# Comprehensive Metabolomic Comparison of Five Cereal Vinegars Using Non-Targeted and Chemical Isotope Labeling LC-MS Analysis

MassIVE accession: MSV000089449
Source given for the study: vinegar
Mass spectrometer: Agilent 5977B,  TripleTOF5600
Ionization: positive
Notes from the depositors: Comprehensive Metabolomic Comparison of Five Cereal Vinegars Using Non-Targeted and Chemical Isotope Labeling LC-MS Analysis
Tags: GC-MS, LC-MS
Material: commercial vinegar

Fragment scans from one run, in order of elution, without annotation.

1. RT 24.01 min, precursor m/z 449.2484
large (> 15 %): 339.2136 / 344.2617 / 377.2207 / 449.2451 | small (≤ 15 %): 149.1259 / 321.1922 / 377.2416 / 393.2190

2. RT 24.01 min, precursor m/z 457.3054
large (> 15 %): 457.3036 | small (≤ 15 %): 344.2532 / 362.2648 / 367.3220 / 375.1490 / 385.1840 / 393.2707 / 411.1959

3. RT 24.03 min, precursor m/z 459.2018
large (> 15 %): 236.8598 / 351.1530 / 369.1717 / 387.1694 / 387.1903 | small (≤ 15 %): 211.0466 / 253.0456 / 350.3158 / 373.2503 / 459.2030

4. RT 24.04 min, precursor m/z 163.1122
large (> 15 %): 50.0184 / 51.0245 / 55.0594 / 56.9696 / 57.0740 / 61.9338 / 63.9479 / 74.9376 / 77.0408 / 79.0545 / 80.9459 / 84.9620 / 89.0616 / 91.0511 / 91.0572 / 99.0010 / 115.0567 | small (≤ 15 %): 55.9427 / 57.9372 / 60.9878 / 72.9426 / 110.9735 / 117.0610 / 130.0607 / 133.0264 / 133.0639

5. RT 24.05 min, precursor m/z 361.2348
large (> 15 %): 361.2395 | small (≤ 15 %): 70.0673 / 77.0393 / 84.9646 / 101.0263 / 109.1001 / 128.0603 / 153.0636 / 170.0953 / 171.0925 / 173.0493 / 173.0985 / 176.0755 / 178.0830 / 196.9086 / 202.0931 / 247.8264 / 272.1701 / 289.1345 / 301.1416 / 308.9731 / 314.8840 / 344.2395

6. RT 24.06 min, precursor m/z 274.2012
large (> 15 %): 77.0430 / 173.0546 / 201.0477 | small (≤ 15 %): 171.0340 / 200.1689

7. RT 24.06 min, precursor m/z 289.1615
large (> 15 %): 105.0674 / 173.1327 / 201.8910 | small (≤ 15 %): 84.9587 / 93.0727

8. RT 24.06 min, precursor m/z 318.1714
large (> 15 %): 216.1020 / 272.1613 | small (≤ 15 %): 107.0461 / 148.9613

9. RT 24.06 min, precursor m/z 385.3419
large (> 15 %): 350.2901 / 367.3367 / 385.3375 | small (≤ 15 %): 107.0826 / 124.9879 / 163.0594 / 332.2794

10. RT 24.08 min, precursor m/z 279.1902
large (> 15 %): 149.0225 | small (≤ 15 %): 65.0400 / 93.0334 / 121.0277 / 201.0445

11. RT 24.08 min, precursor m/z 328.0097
large (> 15 %): 98.9869 / 121.1012 / 153.0664 / 207.0303 / 215.0233 / 216.0199 / 229.1077 | small (≤ 15 %): 73.0265 / 93.0749 / 131.0829 / 168.0559

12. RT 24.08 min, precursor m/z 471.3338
large (> 15 %): 291.2648 / 411.2564 / 411.2808 / 471.3305 | small (≤ 15 %): 112.0802 / 221.0487
